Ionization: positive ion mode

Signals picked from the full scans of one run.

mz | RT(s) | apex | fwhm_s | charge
113.967 | 112 | 3.3e1 | 13 | -
594.156 | 112 | 9.1e0 | 4 | -
205.037 | 112 | 3.8e1 | 5 | -
381.093 | 112 | 1.6e1 | 7 | -
289.982 | 113 | 5.2e1 | 3 | -
269.164 | 113 | 5.1e1 | 4 | -
205.042 | 113 | 3.2e1 | 10 | -
213.989 | 113 | 1.7e1 | 5 | -
119.050 | 113 | 4.5e1 | 4 | -
130.051 | 113 | 4.5e1 | 3 | -
219.056 | 114 | 2.2e1 | 4 | -
104.110 | 114 | 1.6e1 | 5 | -
159.027 | 115 | 1.8e1 | 5 | -
169.014 | 115 | 4.3e1 | 6 | -
130.054 | 115 | 2.1e1 | 2 | -
169.018 | 116 | 5.8e1 | 5 | -
170.049 | 116 | 2.8e1 | 5 | -
121.068 | 118 | 1.9e1 | 5 | -
137.063 | 118 | 3.1e1 | 5 | -
128.955 | 118 | 1.9e1 | 8 | -
247.130 | 119 | 2.8e1 | 5 | -
271.118 | 119 | 1.5e1 | 3 | -
219.139 | 119 | 3.0e1 | 4 | -
229.156 | 120 | 5.8e1 | 3 | -
311.131 | 120 | 1.8e1 | 3 | -
165.064 | 120 | 9.3e0 | 3 | -
285.119 | 121 | 8.7e0 | 4 | -
116.074 | 122 | 4.1e1 | 5 | -
364.068 | 122 | 1.5e1 | 6 | -
284.102 | 123 | 4.7e1 | 3 | -
193.134 | 123 | 1.9e1 | 3 | -
447.204 | 123 | 1.7e1 | 3 | -
474.225 | 123 | 1.7e1 | 3 | -
186.078 | 124 | 2.4e1 | 5 | -
322.101 | 124 | 1.5e1 | 4 | -
253.121 | 125 | 9.1e0 | 4 | -
184.064 | 127 | 3.1e1 | 4 | -
251.112 | 127 | 1.6e1 | 3 | -
130.971 | 127 | 1.5e1 | 3 | -
153.024 | 128 | 2.0e1 | 4 | -
291.086 | 128 | 1.3e1 | 5 | -
478.115 | 130 | 5.0e1 | 2 | -
166.087 | 131 | 1.1e1 | 7 | -
113.968 | 131 | 4.2e1 | 13 | -
145.053 | 131 | 2.1e1 | 5 | -
155.008 | 131 | 2.0e1 | 7 | -
570.150 | 131 | 1.4e1 | 4 | -
221.096 | 132 | 2.3e1 | 4 | -
158.967 | 132 | 4.6e1 | 15 | -
150.057 | 133 | 2.0e1 | 3 | -
169.016 | 133 | 1.0e1 | 4 | -
335.137 | 136 | 3.6e1 | 3 | -
130.970 | 136 | 2.8e1 | 8 | -
109.032 | 137 | 9.5e0 | 6 | -
275.108 | 137 | 9.1e0 | 3 | -
206.053 | 139 | 1.1e1 | 3 | -
155.005 | 139 | 2.0e1 | 3 | -
111.023 | 139 | 1.2e1 | 7 | -
189.128 | 140 | 5.6e1 | 3 | -
286.142 | 141 | 4.5e1 | 3 | -
128.956 | 141 | 2.8e1 | 14 | -
139.969 | 141 | 1.1e1 | 5 | -
374.114 | 142 | 3.7e1 | 4 | -
314.190 | 142 | 2.0e1 | 5 | -
179.052 | 142 | 4.2e1 | 3 | -
297.100 | 142 | 1.8e1 | 6 | -
186.975 | 142 | 1.5e1 | 4 | -
215.141 | 143 | 2.6e1 | 10 | -
217.157 | 144 | 5.6e1 | 3 | -
386.006 | 145 | 9.1e0 | 3 | -
535.134 | 145 | 3.0e1 | 4 | -
162.024 | 145 | 1.9e1 | 6 | -
300.170 | 145 | 1.5e1 | 3 | -
158.004 | 145 | 1.2e1 | 3 | -
169.055 | 146 | 5.5e1 | 4 | -
305.129 | 146 | 3.1e1 | 4 | -
179.051 | 147 | 3.9e1 | 3 | -
113.967 | 147 | 4.6e1 | 8 | -
375.194 | 148 | 9.1e0 | 4 | -
443.177 | 148 | 1.7e1 | 3 | -
102.096 | 148 | 1.5e1 | 5 | -
158.966 | 149 | 4.4e1 | 18 | -
155.002 | 149 | 1.8e1 | 3 | -
304.154 | 150 | 1.9e1 | 3 | -
116.075 | 150 | 3.0e1 | 4 | -
247.965 | 150 | 2.8e1 | 4 | -
215.146 | 150 | 1.9e1 | 3 | -
219.972 | 151 | 3.8e1 | 4 | -
103.056 | 152 | 4.0e1 | 5 | -
149.066 | 153 | 4.1e1 | 5 | -
338.111 | 153 | 4.1e1 | 6 | -
745.381 | 153 | 3.7e1 | 6 | -
452.179 | 154 | 3.8e1 | 6 | -
746.364 | 154 | 1.7e1 | 3 | -
201.129 | 154 | 1.1e1 | 3 | -
188.039 | 154 | 3.3e1 | 2 | -
137.066 | 155 | 3.4e1 | 3 | -
348.183 | 155 | 1.5e1 | 3 | -
402.232 | 155 | 9.1e0 | 3 | -
311.129 | 156 | 4.5e1 | 4 | -
102.092 | 156 | 2.0e1 | 9 | -
435.172 | 156 | 1.5e1 | 4 | -
338.104 | 156 | 4.9e1 | 7 | -
746.381 | 156 | 1.9e1 | 4 | -
111.021 | 156 | 1.1e1 | 5 | -
206.047 | 157 | 1.4e1 | 3 | -
114.975 | 157 | 9.8e0 | 4 | -
295.132 | 157 | 2.4e1 | 3 | -
332.186 | 157 | 2.3e1 | 3 | -
361.201 | 157 | 1.4e1 | 4 | -
370.006 | 158 | 5.3e1 | 4 | -
155.036 | 158 | 4.1e1 | 4 | -
169.054 | 158 | 4.0e1 | 3 | -
137.027 | 159 | 2.1e1 | 3 | -
158.968 | 159 | 4.1e1 | 4 | -
157.138 | 159 | 1.4e1 | 4 | -
233.090 | 159 | 9.1e0 | 4 | -
261.052 | 160 | 5.0e1 | 5 | -
195.128 | 160 | 2.3e1 | 3 | -
130.972 | 161 | 2.0e1 | 7 | -
441.155 | 162 | 3.0e1 | 3 | -
185.991 | 162 | 1.0e1 | 5 | -
422.164 | 162 | 5.3e1 | 4 | -
173.135 | 163 | 2.0e1 | 4 | -
102.096 | 163 | 2.0e1 | 17 | -
281.159 | 164 | 3.7e1 | 4 | -
132.102 | 164 | 1.2e1 | 3 | -
158.088 | 165 | 2.9e1 | 5 | -
360.210 | 165 | 1.6e1 | 5 | -
113.969 | 165 | 4.5e1 | 23 | -
111.026 | 165 | 1.6e1 | 4 | -
246.152 | 166 | 4.2e1 | 3 | -
243.143 | 166 | 2.2e1 | 4 | -
159.031 | 167 | 5.1e1 | 7 | -
100.512 | 167 | 1.0e1 | 5 | -
130.967 | 168 | 2.5e1 | 5 | -
158.004 | 168 | 1.0e1 | 4 | -
155.007 | 169 | 2.9e1 | 5 | -
111.022 | 169 | 1.7e1 | 4 | -
158.969 | 170 | 4.5e1 | 10 | -
220.061 | 170 | 1.9e1 | 4 | -
816.418 | 170 | 9.1e0 | 3 | -
259.048 | 171 | 5.5e1 | 4 | -
132.109 | 171 | 2.7e1 | 3 | -
599.171 | 171 | 1.3e1 | 4 | -
288.199 | 174 | 2.0e1 | 2 | -
213.164 | 174 | 1.1e1 | 3 | -
179.136 | 175 | 1.4e1 | 4 | -
360.218 | 175 | 1.7e1 | 4 | -
335.116 | 176 | 4.3e1 | 2 | -
350.071 | 176 | 3.2e1 | 3 | -
247.136 | 176 | 2.9e1 | 4 | -
476.195 | 176 | 2.7e1 | 5 | -
130.971 | 177 | 2.0e1 | 5 | -
128.955 | 178 | 2.9e1 | 13 | -
158.965 | 178 | 4.4e1 | 8 | -
332.231 | 178 | 2.4e1 | 5 | -
235.064 | 179 | 2.6e1 | 4 | -
113.967 | 179 | 5.1e1 | 55 | -
111.022 | 179 | 1.7e1 | 11 | -
461.240 | 180 | 1.4e1 | 4 | -
130.967 | 181 | 2.1e1 | 5 | -
102.092 | 182 | 1.8e1 | 3 | -
700.165 | 183 | 3.6e1 | 4 | -
206.052 | 183 | 2.2e1 | 4 | -
115.965 | 183 | 1.1e1 | 4 | -
213.166 | 183 | 9.1e0 | 4 | -
158.967 | 184 | 4.5e1 | 9 | -
115.965 | 184 | 1.1e1 | 4 | -
102.096 | 185 | 1.8e1 | 2 | -
185.984 | 186 | 1.1e1 | 9 | -
130.975 | 186 | 2.5e1 | 4 | -
757.182 | 186 | 2.2e1 | 3 | -
128.957 | 187 | 2.5e1 | 5 | -
116.075 | 187 | 1.5e1 | 7 | -
302.216 | 187 | 1.4e1 | 3 | -
274.174 | 187 | 1.1e1 | 3 | -
155.006 | 189 | 2.2e1 | 4 | -
116.070 | 189 | 1.5e1 | 4 | -
158.003 | 189 | 1.3e1 | 5 | -
182.989 | 189 | 9.6e0 | 4 | -
201.011 | 190 | 1.0e1 | 4 | -
102.092 | 190 | 2.2e1 | 5 | -
111.024 | 190 | 1.5e1 | 7 | -
623.217 | 191 | 5.5e1 | 3 | -
159.096 | 191 | 2.4e1 | 3 | -
556.229 | 191 | 1.1e1 | 2 | -
209.097 | 192 | 1.7e1 | 3 | -
597.172 | 192 | 9.1e0 | 6 | -
483.046 | 193 | 5.7e1 | 4 | -
165.062 | 193 | 2.9e1 | 2 | -
443.029 | 193 | 2.5e1 | 2 | -
308.172 | 194 | 4.2e1 | 3 | -
295.170 | 194 | 3.4e1 | 3 | -
116.071 | 194 | 1.0e1 | 9 | -
787.175 | 195 | 3.3e1 | 4 | -
743.193 | 196 | 2.6e1 | 4 | 1
155.007 | 196 | 1.8e1 | 3 | -
530.256 | 196 | 9.1e0 | 6 | -
201.016 | 197 | 1.3e1 | 6 | -
